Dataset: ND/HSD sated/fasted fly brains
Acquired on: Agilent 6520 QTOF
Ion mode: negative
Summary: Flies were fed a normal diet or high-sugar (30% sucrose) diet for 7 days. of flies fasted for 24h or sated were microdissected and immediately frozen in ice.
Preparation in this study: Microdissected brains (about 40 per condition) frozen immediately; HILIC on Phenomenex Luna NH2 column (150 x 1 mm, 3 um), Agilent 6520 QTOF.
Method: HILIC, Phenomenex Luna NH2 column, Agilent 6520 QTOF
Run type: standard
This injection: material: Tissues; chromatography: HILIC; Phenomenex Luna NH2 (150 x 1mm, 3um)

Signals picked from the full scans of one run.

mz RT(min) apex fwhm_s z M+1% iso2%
366.886 2.97 7.3e2 35 - - -
287.051 2.97 6.0e2 10 - - -
61.990 2.97 5.3e2 6 - - -
1062.016 2.97 5.3e2 36 - - -
261.058 2.99 9.7e2 38 - - -
413.102 2.99 7.7e2 17 - - -
205.158 2.99 7.3e2 13 - - -
263.045 2.99 6.9e2 27 - - -
130.992 3.05 5.7e2 23 - - -
330.980 3.05 5.7e2 20 - - -
1031.988 3.09 5.7e2 11 - - -
230.985 3.09 5.4e2 22 - - -
161.029 3.09 5.3e2 4 - - -
135.970 3.12 8.8e2 103 - - -
1031.978 3.14 8.8e2 10 - - -
258.921 3.14 8.7e2 42 - - -
881.023 3.14 5.7e2 42 - - -
150.937 3.15 1.1e3 12 - - -
386.813 3.15 5.1e2 18 - - -
315.255 3.15 5.1e2 23 - - -
212.916 3.17 6.6e2 8 - - -
606.001 3.17 6.0e2 8 - - -
352.856 3.19 8.7e2 37 - - -
129.091 3.19 6.9e2 45 - - -
233.045 3.20 7.7e2 29 - - -
312.902 3.20 6.1e2 38 - - -
211.061 3.20 5.9e2 11 - - -
194.903 3.22 6.7e2 8 - - -
212.073 3.22 6.5e2 10 - - -
293.891 3.22 5.4e2 31 - - -
139.008 3.22 5.0e2 6 - - -
370.865 3.24 5.0e2 10 - - -
388.817 3.25 5.2e2 35 - - -
281.248 3.27 7.7e2 17 - - -
209.932 3.27 6.4e2 23 - - -
1031.988 3.27 5.1e2 9 - - -
294.887 3.27 4.9e2 14 - - -
117.000 3.29 5.4e2 23 - - -
1003.926 3.29 5.3e2 60 - - -
287.911 3.30 7.6e2 63 - - -
844.939 3.30 5.3e2 14 - - -
225.079 3.30 5.2e2 23 - - -
727.992 3.32 8.2e2 74 - - -
214.911 3.32 6.8e2 8 - - -
280.989 3.32 5.2e2 13 - - -
177.040 3.34 9.4e2 15 - - -
212.077 3.34 7.2e2 11 - - -
196.905 3.35 6.8e2 18 - - -
214.916 3.35 6.7e2 20 - - -
209.935 3.35 5.0e2 13 - - -
807.996 3.39 6.4e2 9 - - -
339.032 3.39 5.5e2 19 - - -
211.065 3.40 6.4e2 10 - - -
139.006 3.40 6.0e2 36 - - -
241.217 3.42 6.1e2 37 - - -
263.044 3.44 7.1e2 24 - - -
330.983 3.44 6.6e2 38 - - -
225.080 3.45 6.2e2 19 - - -
325.019 3.47 7.8e2 53 - - -
275.105 3.47 5.9e2 34 - - -
388.810 3.50 5.3e2 18 - - -
194.902 3.52 7.3e2 11 - - -
212.915 3.52 7.1e2 45 - - -
364.888 3.54 1.2e3 28 - - -
114.925 3.54 6.7e2 7 - - -
284.268 3.54 5.8e2 24 - - -
339.035 3.54 5.7e2 5 - - -
794.003 3.54 5.0e2 22 - - -
194.938 3.55 7.2e2 9 - - -
366.888 3.55 6.4e2 15 - - -
101.026 3.57 5.9e2 8 - - -
209.936 3.57 5.0e2 23 - - -
780.022 3.57 4.9e2 9 - - -
214.912 3.59 8.9e2 26 - - -
211.061 3.59 5.1e2 14 - - -
150.937 3.60 8.8e2 40 - - -
233.043 3.60 7.3e2 25 - - -
230.987 3.60 5.5e2 15 - - -
138.935 3.60 5.0e2 10 - - -
339.031 3.60 4.9e2 8 - - -
390.816 3.62 5.0e2 18 - - -
388.814 3.64 5.8e2 29 - - -
256.234 3.65 6.6e2 6 - - -
366.884 3.65 4.8e2 13 - - -
807.990 3.67 7.3e2 22 - - -
908.054 3.67 5.8e2 18 - - -
286.102 3.67 5.5e2 9 - - -
212.074 3.69 7.7e2 59 - - -
370.866 3.69 5.0e2 32 - - -
390.808 3.70 4.9e2 9 - - -
280.987 3.72 5.4e2 16 - - -
138.017 3.74 6.7e2 17 - - -
473.280 3.74 5.9e2 8 - - -
116.962 3.75 9.9e2 106 - - -
271.084 3.79 6.8e2 38 - - -
114.924 3.79 6.4e2 9 - - -
1062.019 3.79 5.8e2 81 - - -
261.059 3.80 9.7e2 36 - - -
274.878 3.80 6.5e2 8 - - -
794.008 3.82 6.5e2 11 - - -
881.024 3.82 6.5e2 55 - - -
339.031 3.82 5.2e2 20 - - -
281.251 3.84 6.1e2 8 - - -
483.293 3.84 5.2e2 10 - - -
194.905 3.85 7.0e2 12 - - -
110.975 3.87 8.4e2 33 - - -
256.238 3.87 7.7e2 17 - - -
427.127 3.87 6.1e2 12 - - -
439.274 3.87 5.6e2 17 - - -
381.230 3.89 1.2e3 16 1 33 -
138.020 3.89 5.5e2 36 - - -
352.853 3.90 6.4e2 9 - - -
469.281 3.90 5.2e2 14 - - -
130.990 3.90 5.0e2 26 - - -
706.999 3.90 5.0e2 11 - - -
194.937 3.94 9.9e2 10 - - -
274.053 3.94 5.8e2 16 - - -
391.252 3.94 5.1e2 12 - - -
483.300 3.94 5.0e2 12 - - -
313.036 3.95 6.2e2 15 - - -
275.106 3.97 6.3e2 8 - - -
134.046 4.00 9.0e2 26 - - -
367.214 4.00 6.9e2 12 - - -
352.858 4.00 6.6e2 7 - - -
315.256 4.00 4.9e2 8 - - -
367.218 4.02 1.0e3 10 - - -
212.911 4.02 8.5e2 12 - - -
129.092 4.02 8.2e2 6 - - -
119.976 4.02 5.5e2 42 - - -
293.891 4.02 5.5e2 34 - - -
409.406 4.02 4.9e2 8 - - -
250.145 4.04 9.2e2 11 - - -
353.204 4.04 9.2e2 8 - - -
325.019 4.04 8.7e2 11 - - -
1031.980 4.05 1.1e3 10 - - -
1042.042 4.05 9.1e2 70 - - -
794.006 4.05 8.5e2 10 - - -
605.996 4.05 7.6e2 8 - - -
969.000 4.05 6.6e2 55 - - -
411.240 4.05 6.2e2 13 - - -
464.268 4.05 5.8e2 15 - - -
363.223 4.05 5.1e2 5 - - -
121.030 4.07 9.9e2 45 - - -
89.025 4.07 9.1e2 55 - - -
199.169 4.07 7.2e2 55 - - -
706.993 4.07 6.2e2 61 - - -
138.935 4.07 5.6e2 8 - - -
855.976 4.07 5.2e2 22 - - -
339.037 4.07 5.0e2 18 - - -
353.200 4.09 9.0e2 18 - - -
272.877 4.09 5.6e2 7 - - -
248.042 4.10 1.0e3 28 - - -
263.045 4.10 4.9e2 5 - - -
177.040 4.12 1.1e3 64 - - -
205.158 4.12 8.0e2 42 - - -
225.079 4.12 6.1e2 50 - - -
313.041 4.14 7.1e2 24 - - -
397.227 4.14 6.8e2 16 - - -
354.853 4.14 6.4e2 69 - - -
363.220 4.15 7.1e2 10 - - -
340.204 4.15 5.3e2 8 - - -
227.202 4.17 9.7e2 101 - - -
395.388 4.17 9.0e2 17 - - -
352.854 4.17 6.9e2 8 - - -
256.233 4.17 6.8e2 7 - - -
152.931 4.17 5.6e2 9 - - -
969.007 4.17 5.2e2 7 - - -
233.045 4.19 8.3e2 8 - - -
209.934 4.19 5.6e2 5 - - -
274.051 4.19 5.3e2 14 - - -
333.136 4.19 4.9e2 11 - - -
241.217 4.20 5.7e2 34 - - -
388.818 4.22 6.3e2 10 - - -
381.372 4.24 9.8e2 19 - - -
427.127 4.24 6.7e2 19 - - -
174.060 4.24 6.4e2 12 - - -
383.352 4.24 5.1e2 12 - - -
390.810 4.25 5.1e2 11 - - -
293.890 4.25 5.0e2 17 - - -
139.007 4.27 7.8e2 19 - - -
212.913 4.27 7.3e2 18 - - -
194.904 4.29 1.1e3 37 - - -
263.041 4.29 6.9e2 7 - - -
138.935 4.29 5.8e2 8 - - -
605.996 4.32 6.4e2 38 - - -
195.036 4.34 5.7e2 9 - - -
227.200 4.35 8.9e2 29 - - -
214.913 4.35 7.7e2 33 - - -
290.990 4.35 5.2e2 7 - - -
199.169 4.37 8.7e2 71 - - -
968.999 4.37 7.8e2 21 - - -
391.017 4.37 7.5e2 35 - - -
271.087 4.37 5.9e2 4 - - -
101.024 4.39 9.7e2 42 - - -
150.941 4.39 7.6e2 12 - - -
327.186 4.39 6.6e2 19 - - -
212.073 4.39 5.5e2 19 - - -
196.995 4.39 5.3e2 5 - - -
535.260 4.39 4.9e2 17 - - -
432.277 4.40 6.1e2 20 - - -
